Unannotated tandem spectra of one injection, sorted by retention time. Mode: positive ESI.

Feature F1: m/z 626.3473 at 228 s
[626.3540, 56%]
[624.3786, 23%]
[624.3194, 6%]
[624.0342, 31%]
[623.8707, 30%]
[623.3493, 6%]
[623.0298, 100%]
[622.0337, 8%]
[615.8491, 6%]
[615.3538, 14%]
[559.0107, 5%]
[541.0077, 9%]
[245.9380, 7%]
[232.1301, 6%]
[221.1377, 5%]
[210.1146, 9%]
[193.0492, 7%]
[188.1018, 9%]
[177.1126, 14%]
[144.0779, 7%]
[133.0856, 19%]
[89.0599, 15%]

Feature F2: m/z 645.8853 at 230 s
[645.8879, 100%]
[643.9069, 42%]
[643.4088, 58%]
[638.8735, 13%]
[637.8719, 16%]
[637.3674, 65%]
[635.9002, 22%]
[635.3952, 12%]
[634.9028, 32%]
[626.3701, 10%]
[427.7705, 10%]
[295.6901, 12%]
[276.1618, 11%]
[265.1678, 10%]
[254.1474, 15%]
[232.1335, 12%]
[221.1364, 14%]
[177.1134, 45%]
[144.0748, 14%]
[134.0852, 11%]
[133.0859, 61%]
[89.0608, 62%]

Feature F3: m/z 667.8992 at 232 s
[667.8980, 96%]
[665.9252, 38%]
[665.4213, 59%]
[660.4057, 15%]
[659.8902, 42%]
[659.4034, 12%]
[657.9131, 20%]
[657.4213, 11%]
[656.9088, 29%]
[317.7081, 14%]
[299.0418, 11%]
[281.1027, 12%]
[265.1677, 17%]
[237.0744, 15%]
[232.1290, 19%]
[221.1406, 16%]
[199.1272, 17%]
[177.1106, 35%]
[133.0885, 100%]
[111.0739, 14%]
[89.0591, 83%]
[87.0449, 26%]

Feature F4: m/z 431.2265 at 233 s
[431.2241, 100%]
[420.1855, 5%]
[379.1845, 6%]
[350.6523, 5%]
[298.0929, 6%]
[297.1682, 5%]
[271.2114, 7%]
[270.1070, 9%]
[244.1380, 7%]
[239.1033, 7%]
[212.0748, 6%]
[200.1631, 8%]
[200.1311, 6%]
[177.1149, 12%]
[169.1129, 5%]
[157.0822, 5%]
[155.1046, 5%]
[146.0941, 6%]
[133.0869, 23%]
[131.0587, 5%]
[102.0688, 17%]
[89.0601, 39%]

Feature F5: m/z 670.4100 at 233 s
[668.8979, 33%]
[668.4436, 17%]
[668.3974, 20%]
[667.8958, 40%]
[661.3990, 16%]
[660.9047, 17%]
[659.3984, 14%]
[654.2671, 14%]
[579.2132, 13%]
[371.2292, 13%]
[265.1679, 16%]
[221.1394, 43%]
[219.1201, 13%]
[213.1093, 14%]
[199.1280, 28%]
[177.1135, 43%]
[175.0986, 17%]
[155.0925, 19%]
[133.0873, 100%]
[124.0825, 29%]
[89.0591, 68%]
[87.0455, 30%]

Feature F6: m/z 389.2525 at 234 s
[389.2513, 100%]
[387.2352, 5%]
[378.7592, 2%]
[374.2349, 2%]
[371.2269, 3%]
[369.2367, 2%]
[364.1288, 2%]
[334.1943, 2%]
[295.0930, 2%]
[286.1948, 2%]
[285.1859, 4%]
[240.1779, 2%]
[213.1571, 2%]
[201.1726, 2%]
[193.0892, 2%]
[177.1159, 2%]
[168.1315, 2%]
[150.0931, 1%]
[143.0858, 2%]
[139.1135, 2%]
[138.0856, 2%]
[133.0888, 2%]

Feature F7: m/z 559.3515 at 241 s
[559.3571, 12%]
[557.3008, 9%]
[541.3195, 26%]
[524.3121, 6%]
[523.3118, 28%]
[391.2314, 5%]
[347.2062, 6%]
[304.1887, 4%]
[303.1778, 11%]
[259.1538, 14%]
[235.0956, 4%]
[216.1305, 14%]
[215.1281, 100%]
[197.1170, 5%]
[133.0844, 6%]
[89.0593, 9%]

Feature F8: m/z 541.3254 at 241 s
[541.3201, 10%]
[524.3129, 17%]
[523.3091, 28%]
[501.1418, 9%]
[398.2405, 9%]
[391.2298, 12%]
[348.2082, 8%]
[347.2092, 12%]
[303.1834, 10%]
[259.1535, 22%]
[221.1355, 14%]
[216.1348, 10%]
[215.1289, 100%]
[197.1211, 10%]
[188.1075, 23%]
[177.1126, 42%]
[166.0913, 19%]
[155.0976, 39%]
[144.0739, 11%]
[133.0857, 42%]
[124.0809, 18%]
[89.0614, 53%]

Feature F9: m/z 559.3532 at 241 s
[557.3131, 8%]
[557.2199, 7%]
[542.3262, 5%]
[541.3243, 31%]
[524.3140, 6%]
[523.3151, 28%]
[435.2655, 4%]
[347.2152, 6%]
[303.1812, 14%]
[259.1555, 21%]
[216.1309, 15%]
[215.1285, 100%]
[197.1186, 5%]
[177.1144, 10%]
[166.0843, 4%]
[133.0867, 12%]
[125.1020, 4%]
[89.0614, 12%]

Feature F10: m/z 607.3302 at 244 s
[607.3299, 100%]
[605.3020, 3%]
[604.3785, 4%]
[583.1884, 1%]
[578.2212, 1%]
[569.3413, 2%]
[543.2167, 1%]
[455.1419, 1%]
[411.1682, 1%]
[317.1519, 3%]
[304.1813, 1%]
[303.1757, 3%]
[302.1624, 2%]
[301.1542, 13%]
[257.1296, 1%]
[218.1382, 1%]
[216.1298, 2%]
[215.1259, 3%]
[180.1003, 3%]
[177.1154, 2%]
[90.0644, 1%]
[89.0611, 3%]

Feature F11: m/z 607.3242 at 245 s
[607.3306, 100%]
[605.3841, 2%]
[604.3871, 5%]
[425.2262, 2%]
[357.1673, 2%]
[319.1608, 4%]
[317.1536, 2%]
[304.1792, 3%]
[303.1721, 8%]
[302.1617, 3%]
[301.1537, 22%]
[301.1233, 3%]
[259.1505, 3%]
[216.1327, 3%]
[215.1276, 2%]
[181.1006, 3%]
[180.1005, 4%]
[146.0959, 3%]
[133.0824, 5%]
[89.0621, 2%]
[87.0439, 3%]
[83.0502, 2%]

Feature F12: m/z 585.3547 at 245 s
[585.3558, 17%]
[583.3763, 19%]
[567.3358, 39%]
[481.2552, 17%]
[283.1690, 14%]
[279.8222, 14%]
[269.1168, 28%]
[243.1508, 15%]
[221.1402, 28%]
[216.1346, 13%]
[215.1315, 100%]
[206.1601, 15%]
[199.1234, 37%]
[177.1134, 32%]
[168.1019, 13%]
[165.9966, 13%]
[133.0837, 42%]
[131.0739, 19%]
[125.0991, 17%]
[89.0604, 44%]
[89.0431, 13%]
[80.0564, 19%]

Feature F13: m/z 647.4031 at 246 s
[647.4073, 26%]
[630.3778, 8%]
[629.3765, 19%]
[612.3658, 6%]
[611.3641, 9%]
[391.2400, 4%]
[347.2020, 8%]
[303.1826, 11%]
[260.1554, 4%]
[259.1558, 10%]
[217.1307, 6%]
[216.1314, 12%]
[215.1277, 100%]
[197.1197, 6%]
[133.0857, 5%]
[117.0914, 5%]
[89.0605, 12%]

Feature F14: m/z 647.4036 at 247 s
[647.4045, 17%]
[644.3384, 5%]
[629.3804, 6%]
[612.3809, 9%]
[611.3629, 11%]
[588.1562, 5%]
[387.1414, 5%]
[347.2063, 7%]
[329.2001, 7%]
[303.1791, 17%]
[260.1614, 7%]
[259.1528, 13%]
[216.1302, 10%]
[215.1278, 100%]
[197.1200, 7%]
[177.1102, 9%]
[133.0872, 14%]
[125.0975, 7%]
[101.0614, 5%]
[97.1013, 5%]
[89.0616, 15%]
[87.0456, 6%]

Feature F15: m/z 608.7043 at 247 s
[606.2869, 16%]
[601.3596, 14%]
[543.1528, 16%]
[531.1226, 15%]
[472.1385, 12%]
[389.1425, 12%]
[335.2244, 12%]
[319.1672, 14%]
[304.1716, 22%]
[303.1702, 28%]
[301.1563, 26%]
[265.1627, 17%]
[243.1472, 13%]
[225.1656, 13%]
[221.1412, 52%]
[199.1212, 27%]
[180.1024, 20%]
[177.1109, 22%]
[166.0868, 24%]
[133.0851, 23%]
[124.0844, 12%]
[89.0605, 100%]

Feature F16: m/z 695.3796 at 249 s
[695.3796, 100%]
[692.3921, 8%]
[692.2151, 4%]
[675.4422, 4%]
[622.3985, 4%]
[620.4296, 5%]
[594.4036, 4%]
[579.2951, 4%]
[519.1409, 4%]
[504.3300, 4%]
[503.0945, 4%]
[410.1620, 4%]
[356.1273, 4%]
[270.0340, 5%]
[252.0700, 4%]
[241.1649, 4%]
[215.1250, 4%]
[203.0306, 4%]
[199.8172, 4%]
[145.0911, 4%]
[135.0824, 4%]
[133.0852, 5%]

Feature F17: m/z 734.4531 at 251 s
[734.4611, 97%]
[732.7025, 8%]
[731.2094, 6%]
[717.4216, 8%]
[684.8636, 7%]
[552.5844, 7%]
[504.2011, 6%]
[415.2581, 7%]
[390.1957, 7%]
[329.2026, 7%]
[303.1831, 9%]
[293.2044, 7%]
[259.1554, 18%]
[234.1523, 6%]
[217.1317, 6%]
[216.1307, 10%]
[215.1268, 100%]
[197.1210, 14%]
[161.1339, 7%]
[133.0868, 10%]
[125.0960, 15%]
[89.0591, 18%]

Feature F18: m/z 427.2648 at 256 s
[427.2663, 100%]
[425.7271, 5%]
[425.2868, 6%]
[425.2379, 21%]
[425.1791, 74%]
[408.7733, 5%]
[386.1353, 6%]
[385.1329, 5%]
[367.1815, 6%]
[365.1505, 20%]
[353.2501, 6%]
[305.1368, 6%]
[265.1761, 5%]
[227.1394, 5%]
[215.1279, 5%]
[181.1355, 5%]
[178.1142, 6%]
[175.1418, 6%]
[171.0137, 5%]
[163.1128, 6%]
[135.1206, 8%]
[111.0452, 5%]

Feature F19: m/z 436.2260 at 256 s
[436.2270, 38%]
[427.2446, 12%]
[391.2998, 9%]
[371.1728, 12%]
[359.2087, 9%]
[335.1922, 14%]
[325.2103, 15%]
[318.2151, 10%]
[293.1848, 33%]
[283.1575, 14%]
[275.1676, 14%]
[267.1270, 16%]
[216.1039, 10%]
[195.1114, 9%]
[145.0495, 15%]
[144.0430, 100%]
[135.1028, 11%]
[133.0649, 11%]
[121.0821, 13%]
[108.0831, 9%]
[104.0774, 9%]
[91.0557, 9%]

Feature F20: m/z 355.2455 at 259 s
[355.2465, 100%]
[353.2293, 16%]
[353.1543, 6%]
[340.1971, 6%]
[339.2299, 5%]
[339.1952, 24%]
[311.2001, 13%]
[295.1476, 5%]
[293.1859, 9%]
[293.1387, 6%]
[225.1340, 4%]
[203.1455, 4%]
[173.0947, 5%]
[171.0837, 3%]
[161.0966, 4%]
[159.1180, 4%]
[147.0815, 10%]
[143.0841, 3%]
[137.0941, 5%]
[133.1040, 5%]
[121.0643, 11%]
[107.0832, 3%]

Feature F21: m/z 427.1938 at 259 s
[427.1932, 100%]
[425.3086, 10%]
[425.2936, 8%]
[425.2141, 19%]
[424.2859, 8%]
[371.2130, 8%]
[367.1799, 12%]
[367.1252, 8%]
[365.1513, 12%]
[329.2168, 8%]
[293.0935, 9%]
[286.1202, 7%]
[261.0955, 8%]
[235.1343, 7%]
[222.9966, 7%]
[200.1402, 7%]
[187.1079, 12%]
[175.0983, 7%]
[165.1287, 9%]
[147.1185, 17%]
[140.9978, 8%]
[133.0999, 7%]

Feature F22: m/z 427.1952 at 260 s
[427.1969, 100%]
[425.2866, 17%]
[424.1869, 8%]
[410.2107, 16%]
[391.2578, 10%]
[377.3572, 9%]
[367.1792, 21%]
[343.2108, 8%]
[265.1053, 7%]
[223.1242, 10%]
[221.0710, 7%]
[174.1302, 11%]
[173.1136, 7%]
[163.1089, 11%]
[147.1151, 16%]
[124.0743, 8%]
[121.0695, 10%]
[120.0817, 10%]
[117.0888, 7%]
[111.0804, 10%]
[109.1008, 8%]
[95.0851, 8%]

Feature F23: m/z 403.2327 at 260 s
[403.2292, 100%]
[401.7125, 7%]
[401.3671, 8%]
[401.2562, 10%]
[401.2150, 8%]
[401.1385, 13%]
[388.2468, 9%]
[387.2508, 21%]
[385.2302, 23%]
[383.2502, 7%]
[369.2478, 9%]
[359.0927, 8%]
[357.2488, 8%]
[341.2371, 10%]
[333.2198, 11%]
[218.1334, 12%]
[193.0528, 8%]
[186.0418, 7%]
[163.1457, 7%]
[145.1032, 7%]
[121.1031, 7%]
[105.0715, 8%]

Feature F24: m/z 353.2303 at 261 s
[353.2306, 100%]
[351.2231, 12%]
[305.1385, 11%]
[293.1396, 15%]
[257.1160, 10%]
[255.1065, 18%]
[249.1843, 13%]
[243.1369, 10%]
[231.0737, 10%]
[228.0684, 9%]
[209.0619, 19%]
[199.0388, 10%]
[195.0843, 11%]
[186.0262, 9%]
[185.0267, 48%]
[171.1192, 11%]
[171.0098, 16%]
[169.1235, 10%]
[162.0977, 10%]
[137.0633, 10%]
[127.0239, 16%]
[107.0865, 11%]

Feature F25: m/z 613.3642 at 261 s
[611.3972, 6%]
[611.3596, 5%]
[611.3089, 5%]
[611.2437, 5%]
[610.2635, 7%]
[539.3560, 5%]
[529.2885, 5%]
[458.7648, 5%]
[451.2361, 5%]
[410.1478, 5%]
[307.0331, 5%]
[306.1898, 13%]
[305.1864, 50%]
[236.1183, 6%]
[211.1301, 7%]
[190.0841, 5%]
[181.1079, 5%]
[180.1019, 100%]
[180.0636, 5%]
[168.0989, 4%]
[133.0844, 10%]
[126.0900, 7%]

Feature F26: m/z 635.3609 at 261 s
[635.3611, 100%]
[633.3848, 11%]
[633.3511, 7%]
[632.8248, 6%]
[608.8583, 9%]
[457.2789, 10%]
[407.2758, 7%]
[375.2026, 8%]
[364.1785, 7%]
[325.1585, 7%]
[312.1636, 8%]
[278.0470, 7%]
[275.1326, 7%]
[265.1668, 7%]
[207.0878, 6%]
[200.1375, 9%]
[199.1324, 40%]
[191.1814, 7%]
[172.9476, 7%]
[146.0953, 7%]
[133.0883, 13%]
[90.0653, 7%]

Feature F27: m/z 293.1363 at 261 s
[293.1368, 100%]
[277.2272, 7%]
[275.1646, 9%]
[261.0571, 10%]
[260.1331, 7%]
[259.1325, 7%]
[248.9831, 6%]
[247.1364, 6%]
[235.1202, 10%]
[234.1188, 9%]
[233.1142, 48%]
[232.9285, 7%]
[216.1673, 7%]
[200.1224, 7%]
[193.1378, 6%]
[171.1400, 7%]
[169.1004, 7%]
[155.1075, 13%]
[149.0606, 9%]
[143.1054, 7%]
[107.0504, 11%]
[103.0427, 10%]

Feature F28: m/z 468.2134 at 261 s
[468.2090, 100%]
[466.1868, 6%]
[462.1796, 5%]
[439.1768, 5%]
[422.2056, 5%]
[409.1969, 7%]
[408.1966, 17%]
[402.2781, 6%]
[395.2975, 6%]
[372.1800, 5%]
[368.1476, 5%]
[347.2302, 9%]
[345.2137, 5%]
[343.1219, 6%]
[339.8920, 6%]
[331.1173, 5%]
[287.1408, 8%]
[259.2065, 7%]
[253.1971, 5%]
[196.1193, 6%]
[157.8449, 5%]
[133.0966, 5%]

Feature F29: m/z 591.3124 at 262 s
[591.3207, 61%]
[589.2917, 10%]
[470.2728, 5%]
[468.2478, 6%]
[467.2334, 33%]
[466.2342, 100%]
[464.2180, 6%]
[407.2139, 6%]
[406.1982, 8%]
[392.1994, 6%]
[351.2014, 6%]
[333.1861, 8%]
[312.1813, 5%]
[300.1389, 10%]
[299.1374, 56%]
[257.1296, 7%]
[240.1217, 6%]
[212.8723, 6%]
[166.0875, 6%]
[133.0800, 5%]
[89.0581, 8%]
[83.0878, 7%]

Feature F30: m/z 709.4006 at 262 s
[709.3901, 100%]
[707.3438, 14%]
[701.0646, 13%]
[629.0370, 12%]
[609.2784, 14%]
[585.3027, 15%]
[465.4553, 15%]
[460.2217, 18%]
[459.2237, 17%]
[352.1952, 10%]
[340.1778, 11%]
[327.0950, 11%]
[325.2091, 10%]
[317.1980, 12%]
[309.1621, 18%]
[307.1656, 12%]
[284.1488, 15%]
[252.1007, 11%]
[203.1624, 11%]
[189.1630, 11%]
[133.0876, 16%]
[89.0439, 11%]

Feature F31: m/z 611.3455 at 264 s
[611.3397, 70%]
[609.4220, 7%]
[609.3341, 12%]
[608.3214, 6%]
[593.3329, 6%]
[319.1767, 6%]
[294.1919, 11%]
[293.1870, 100%]
[275.1763, 46%]
[273.1676, 6%]
[247.9925, 5%]
[235.1786, 5%]
[233.1642, 13%]
[213.1560, 6%]
[180.1110, 5%]
[177.1103, 8%]
[169.1042, 6%]
[168.1022, 60%]
[166.0824, 11%]
[151.0949, 7%]
[150.0909, 36%]
[107.0679, 6%]

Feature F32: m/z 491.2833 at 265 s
[491.2794, 100%]
[489.2828, 4%]
[471.3088, 3%]
[430.3208, 5%]
[407.2655, 3%]
[372.2590, 4%]
[355.1734, 5%]
[305.0833, 4%]
[274.2317, 3%]
[251.1660, 4%]
[249.1659, 4%]
[237.0768, 4%]
[221.0385, 4%]
[217.1569, 4%]
[195.1283, 6%]
[180.1063, 5%]
[177.1134, 3%]
[175.1108, 3%]
[161.1313, 5%]
[155.1081, 4%]
[135.0823, 3%]
[91.0536, 4%]

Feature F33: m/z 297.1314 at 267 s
[297.1335, 100%]
[295.1534, 8%]
[289.1485, 3%]
[287.1758, 4%]
[279.1948, 3%]
[263.2396, 3%]
[258.2380, 2%]
[238.0997, 4%]
[237.1092, 15%]
[235.1308, 3%]
[227.0761, 2%]
[217.9853, 4%]
[215.1271, 3%]
[211.1491, 2%]
[197.1083, 3%]
[177.1325, 3%]
[156.1100, 3%]
[155.1056, 3%]
[103.0399, 3%]
[95.0865, 22%]
[91.0563, 2%]
[83.0109, 3%]

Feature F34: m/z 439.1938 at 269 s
[439.1920, 100%]
[437.2540, 9%]
[437.1755, 8%]
[421.3380, 4%]
[421.3094, 4%]
[417.1700, 5%]
[397.1181, 5%]
[393.3482, 4%]
[381.1910, 6%]
[380.1629, 9%]
[379.1710, 22%]
[377.1524, 4%]
[352.1177, 3%]
[335.0734, 3%]
[333.1842, 3%]
[319.1535, 6%]
[317.1332, 7%]
[287.0002, 4%]
[219.1492, 4%]
[200.1340, 3%]
[187.1547, 6%]
[133.0933, 4%]

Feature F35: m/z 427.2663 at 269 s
[427.2679, 100%]
[425.2035, 8%]
[424.6633, 3%]
[418.2386, 3%]
[417.2452, 6%]
[408.2708, 3%]
[407.2325, 5%]
[404.1773, 4%]
[375.1937, 3%]
[363.2963, 3%]
[326.2536, 4%]
[320.1207, 3%]
[252.1748, 4%]
[247.1371, 4%]
[241.1393, 3%]
[180.1155, 3%]
[175.1176, 3%]
[121.0930, 3%]
[117.0929, 3%]
[110.1011, 3%]
[89.0610, 6%]
[87.0430, 4%]

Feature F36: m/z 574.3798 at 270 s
[574.3752, 67%]
[572.2990, 8%]
[572.1522, 4%]
[571.2762, 4%]
[571.2429, 4%]
[558.3510, 5%]
[557.3455, 15%]
[511.2115, 5%]
[481.2825, 5%]
[375.1014, 6%]
[177.1138, 8%]
[144.1132, 6%]
[143.1079, 100%]
[133.0851, 5%]
[129.0720, 4%]
[89.0596, 17%]

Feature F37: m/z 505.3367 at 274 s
[505.3347, 100%]
[503.3251, 13%]
[489.3609, 2%]
[486.2923, 2%]
[471.3529, 7%]
[440.1769, 2%]
[376.9609, 2%]
[339.2693, 3%]
[331.1788, 2%]
[325.1925, 3%]
[307.1559, 2%]
[243.1464, 2%]
[226.1645, 2%]
[201.1599, 2%]
[199.1472, 2%]
[194.0952, 2%]
[191.7677, 2%]
[191.1417, 4%]
[163.0417, 2%]
[149.1369, 2%]
[146.1601, 2%]
[81.0342, 2%]

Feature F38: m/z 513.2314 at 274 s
[513.2342, 100%]
[511.2495, 11%]
[511.2059, 17%]
[510.6220, 9%]
[453.2143, 11%]
[451.2417, 11%]
[415.3221, 8%]
[393.1864, 9%]
[370.1955, 8%]
[333.1637, 10%]
[321.1731, 8%]
[269.1693, 9%]
[217.1080, 10%]
[205.0963, 14%]
[193.0933, 7%]
[173.0841, 8%]
[171.0817, 8%]
[168.1255, 8%]
[151.1020, 8%]
[147.1152, 10%]
[145.0998, 13%]
[128.1357, 10%]

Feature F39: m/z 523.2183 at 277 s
[523.2120, 100%]
[521.4070, 9%]
[521.3372, 17%]
[521.2667, 11%]
[506.0535, 8%]
[465.2175, 10%]
[463.1943, 30%]
[403.1673, 12%]
[317.1650, 11%]
[293.1752, 9%]
[292.1749, 8%]
[261.1604, 8%]
[229.1967, 8%]
[221.1106, 10%]
[209.0775, 10%]
[207.1166, 8%]
[206.1546, 10%]
[202.1265, 8%]
[155.1396, 8%]
[145.1028, 11%]
[128.0869, 8%]
[98.9809, 8%]

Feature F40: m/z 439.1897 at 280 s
[439.1927, 100%]
[422.2707, 6%]
[405.1569, 8%]
[391.3698, 6%]
[381.1788, 7%]
[380.1731, 8%]
[379.1742, 23%]
[335.1891, 9%]
[321.1347, 6%]
[320.1590, 8%]
[319.1547, 8%]
[279.2370, 5%]
[279.0487, 7%]
[269.1046, 6%]
[241.1183, 6%]
[189.1126, 8%]
[177.1292, 6%]
[143.1084, 16%]
[135.0820, 6%]
[133.0788, 6%]
[120.0873, 6%]
[89.0574, 6%]

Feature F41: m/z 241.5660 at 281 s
[235.1143, 10%]
[231.1260, 8%]
[216.9959, 8%]
[211.0854, 16%]
[191.0346, 17%]
[190.0317, 100%]
[190.0029, 8%]
[188.1552, 8%]
[188.0723, 72%]
[187.1544, 8%]
[184.0776, 7%]
[179.0403, 13%]
[173.0712, 18%]
[163.1468, 8%]
[160.0066, 7%]
[142.0693, 62%]
[142.0389, 7%]
[133.0867, 8%]
[119.0872, 8%]
[114.0370, 19%]
[101.0062, 24%]
[100.0233, 9%]

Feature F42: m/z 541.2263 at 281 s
[541.2219, 100%]
[539.2018, 23%]
[505.3415, 13%]
[487.3290, 20%]
[483.2527, 12%]
[421.2257, 12%]
[421.1896, 17%]
[419.1777, 13%]
[389.1901, 10%]
[359.1892, 16%]
[357.2495, 15%]
[343.2226, 17%]
[254.0017, 10%]
[215.1327, 10%]
[198.1330, 10%]
[177.0557, 15%]
[137.0687, 10%]
[133.0844, 14%]
[121.0647, 11%]
[102.0683, 12%]
[89.0608, 16%]
[89.0468, 11%]

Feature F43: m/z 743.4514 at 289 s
[743.4558, 18%]
[403.2432, 5%]
[402.2333, 10%]
[401.2295, 27%]
[385.2331, 21%]
[384.2235, 19%]
[383.2176, 100%]
[381.1886, 5%]
[379.2912, 5%]
[364.2538, 5%]
[363.2501, 18%]
[362.2396, 11%]
[361.2393, 6%]
[345.2518, 4%]
[343.2270, 11%]
[327.2333, 5%]
[299.2375, 6%]

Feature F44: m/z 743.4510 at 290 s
[743.4470, 29%]
[741.3283, 8%]
[604.2166, 8%]
[402.2293, 7%]
[401.2328, 44%]
[386.2493, 7%]
[385.2371, 25%]
[384.2188, 22%]
[383.2199, 100%]
[383.1791, 14%]
[380.2944, 13%]
[379.2918, 9%]
[364.2154, 8%]
[363.2502, 20%]
[362.2579, 7%]
[361.2888, 14%]
[361.2453, 21%]
[344.2310, 7%]
[343.2250, 7%]
[240.2346, 8%]
[239.1771, 6%]
[179.9552, 6%]

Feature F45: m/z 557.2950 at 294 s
[557.2931, 100%]
[555.2712, 10%]
[479.2534, 7%]
[402.2376, 8%]
[395.2300, 6%]
[395.1688, 7%]
[357.2790, 7%]
[332.3255, 7%]
[295.2354, 9%]
[295.1682, 7%]
[247.1655, 7%]
[190.1302, 7%]
[189.1598, 11%]
[189.1157, 9%]
[178.1225, 7%]
[147.1177, 9%]
[136.0740, 8%]
[133.0909, 9%]
[131.0653, 19%]
[121.0956, 7%]
[115.0767, 10%]
[103.0741, 10%]

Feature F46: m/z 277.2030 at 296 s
[172.1428, 12%]
[171.1387, 100%]
[127.1153, 6%]

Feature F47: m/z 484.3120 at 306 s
[484.3143, 15%]
[482.2063, 5%]
[481.2149, 4%]
[467.2812, 9%]
[423.2445, 4%]
[172.1413, 6%]
[171.1387, 100%]

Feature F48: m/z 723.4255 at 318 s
[414.2708, 5%]
[413.2661, 16%]
[412.2547, 28%]
[411.2502, 100%]

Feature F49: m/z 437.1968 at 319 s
[437.1904, 100%]
[430.1350, 11%]
[422.1552, 6%]
[417.3347, 6%]
[409.1474, 11%]
[407.1541, 7%]
[401.3344, 6%]
[381.2878, 5%]
[337.2907, 6%]
[333.9197, 5%]
[312.1491, 7%]
[306.1148, 6%]
[291.1962, 5%]
[288.1012, 6%]
[258.9965, 7%]
[243.2172, 5%]
[216.1660, 5%]
[209.1358, 5%]
[155.0127, 7%]
[135.0252, 6%]
[134.0694, 5%]
[85.0671, 5%]

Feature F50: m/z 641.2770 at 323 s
[641.2778, 100%]
[639.2980, 53%]
[638.4233, 3%]
[582.2585, 4%]
[581.2548, 15%]
[580.2795, 6%]
[579.2760, 12%]
[522.2421, 6%]
[521.2397, 6%]
[461.2095, 5%]
[459.2332, 5%]
[401.1983, 4%]
[340.1963, 5%]
[339.1947, 4%]
[326.2700, 3%]
[260.1782, 3%]
[259.1705, 6%]
[257.1872, 5%]
[199.1481, 21%]
[157.0979, 3%]
[144.0872, 4%]
[129.0695, 5%]

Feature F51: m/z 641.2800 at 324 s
[641.2804, 100%]
[639.2988, 49%]
[582.2573, 6%]
[581.2566, 12%]
[580.2800, 2%]
[579.2708, 13%]
[561.2841, 3%]
[521.2272, 3%]
[519.2570, 3%]
[461.2095, 3%]
[326.2672, 2%]
[259.1693, 3%]
[257.1797, 4%]
[201.1265, 2%]
[200.1538, 3%]
[199.1503, 12%]
[159.1149, 3%]
[157.1018, 6%]
[145.1010, 6%]
[144.0894, 3%]
[143.0872, 3%]
[117.0723, 3%]

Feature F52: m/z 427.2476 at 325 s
[427.2450, 26%]
[425.2430, 30%]
[425.2015, 18%]
[408.2567, 24%]
[395.2134, 24%]
[365.2181, 23%]
[357.0493, 13%]
[353.2102, 14%]
[286.2484, 22%]
[285.2433, 100%]
[254.2480, 12%]
[249.1894, 15%]
[247.1721, 26%]
[243.1741, 18%]
[213.1639, 13%]
[201.1637, 11%]
[198.0544, 11%]
[189.1617, 13%]
[183.1327, 12%]
[159.1261, 11%]
[149.0939, 13%]
[147.1150, 14%]

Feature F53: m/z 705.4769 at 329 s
[375.2854, 11%]
[359.2884, 10%]
[358.2802, 19%]
[357.2792, 100%]
[339.2668, 8%]
[275.2045, 4%]
[229.1948, 6%]
[215.1837, 5%]
[161.1316, 4%]
[149.1326, 6%]
[135.1177, 5%]
[121.1016, 4%]

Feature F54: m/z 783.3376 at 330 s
[783.3379, 66%]
[781.3694, 6%]
[780.5261, 6%]
[724.3273, 17%]
[663.3017, 10%]
[469.2962, 7%]
[390.2755, 10%]
[389.2697, 12%]
[375.2839, 13%]
[358.2812, 15%]
[357.2786, 100%]
[355.2635, 7%]
[353.2446, 10%]
[323.2574, 7%]
[215.1801, 6%]
[207.1368, 7%]
[175.1503, 10%]
[171.1142, 8%]
[161.1363, 10%]
[155.0883, 6%]
[135.0826, 5%]
[121.1012, 7%]

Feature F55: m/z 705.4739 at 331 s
[645.3144, 6%]
[375.2873, 8%]
[374.2748, 12%]
[373.2741, 75%]
[358.2824, 17%]
[357.2789, 100%]
[356.2655, 25%]
[355.2635, 75%]
[345.2085, 19%]
[339.2655, 6%]
[338.2570, 7%]
[337.2528, 25%]
[319.2451, 6%]
[285.1857, 13%]
[261.1877, 6%]
[247.1714, 5%]
[235.1695, 6%]
[226.1658, 7%]
[225.1636, 19%]
[175.1477, 9%]
[161.1315, 5%]
[145.1018, 5%]

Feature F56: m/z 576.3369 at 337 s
[521.2709, 21%]
[515.3293, 22%]
[515.2797, 25%]
[501.2636, 78%]
[500.2874, 38%]
[499.2910, 71%]
[455.2592, 30%]
[441.2466, 26%]
[439.2741, 34%]
[379.2480, 29%]
[275.1131, 24%]
[273.1795, 30%]
[261.1849, 43%]
[259.2047, 23%]
[241.1951, 29%]
[201.1656, 100%]
[173.1358, 25%]
[159.1203, 31%]
[145.0999, 36%]
[133.0962, 25%]
[131.0850, 33%]
[121.1021, 25%]

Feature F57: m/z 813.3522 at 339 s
[813.3549, 100%]
[811.3755, 40%]
[810.3600, 5%]
[809.3898, 5%]
[809.3354, 6%]
[754.3275, 10%]
[753.3333, 24%]
[751.3376, 4%]
[693.3052, 14%]
[692.3326, 4%]
[573.2667, 5%]
[485.2634, 5%]
[451.2500, 8%]
[372.2300, 4%]
[312.2064, 5%]
[311.1987, 15%]
[252.1810, 8%]
[251.1805, 23%]
[195.1188, 5%]
[180.0890, 4%]
[173.0640, 4%]
[129.0695, 5%]

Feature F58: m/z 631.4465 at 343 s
[631.4448, 18%]
[614.4192, 5%]
[613.4163, 13%]
[200.1742, 14%]
[199.1694, 100%]
[133.0873, 6%]
[89.0598, 5%]

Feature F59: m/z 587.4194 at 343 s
[587.4196, 20%]
[570.3925, 8%]
[569.3901, 22%]
[200.1736, 12%]
[199.1698, 100%]
[133.0867, 6%]
[89.0599, 4%]

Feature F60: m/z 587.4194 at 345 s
[587.4183, 13%]
[569.3913, 16%]
[200.1730, 14%]
[199.1696, 100%]
[133.0867, 4%]
[89.0598, 5%]

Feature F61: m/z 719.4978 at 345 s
[719.4965, 23%]
[701.4653, 9%]
[200.1731, 15%]
[199.1698, 100%]
[177.1137, 5%]
[133.0866, 8%]
[89.0606, 7%]

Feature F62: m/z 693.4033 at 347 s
[693.4039, 100%]
[691.5326, 4%]
[691.4551, 8%]
[691.3575, 3%]
[690.9304, 3%]
[690.4532, 4%]
[673.3881, 4%]
[662.8620, 3%]
[629.2852, 3%]
[581.3820, 3%]
[552.5334, 6%]
[541.1740, 3%]
[512.2868, 4%]
[371.1607, 12%]
[353.2115, 3%]
[351.1949, 4%]
[350.1768, 4%]
[349.1806, 12%]
[271.2122, 4%]
[185.1325, 4%]
[177.1064, 3%]
[133.0846, 6%]

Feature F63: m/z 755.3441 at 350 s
[755.3501, 100%]
[753.4758, 7%]
[753.3646, 60%]
[751.4860, 7%]
[696.3326, 10%]
[695.3295, 23%]
[694.3737, 5%]
[693.3382, 15%]
[636.3152, 8%]
[635.3036, 10%]
[634.3347, 7%]
[633.3267, 6%]
[575.2964, 7%]
[573.3040, 6%]
[513.2790, 8%]
[455.2331, 6%]
[395.2217, 5%]
[313.2153, 8%]
[185.1308, 5%]
[169.1006, 6%]
[144.0880, 7%]
[119.0851, 8%]

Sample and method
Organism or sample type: Homo sapiens
MS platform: maXis
Study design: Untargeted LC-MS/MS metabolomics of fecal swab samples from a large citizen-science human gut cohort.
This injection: clinical group: healthy; material: feces; extract: 90% ethanol, resuspended in 50% methanol
Dataset: AmericanGut3K dataset
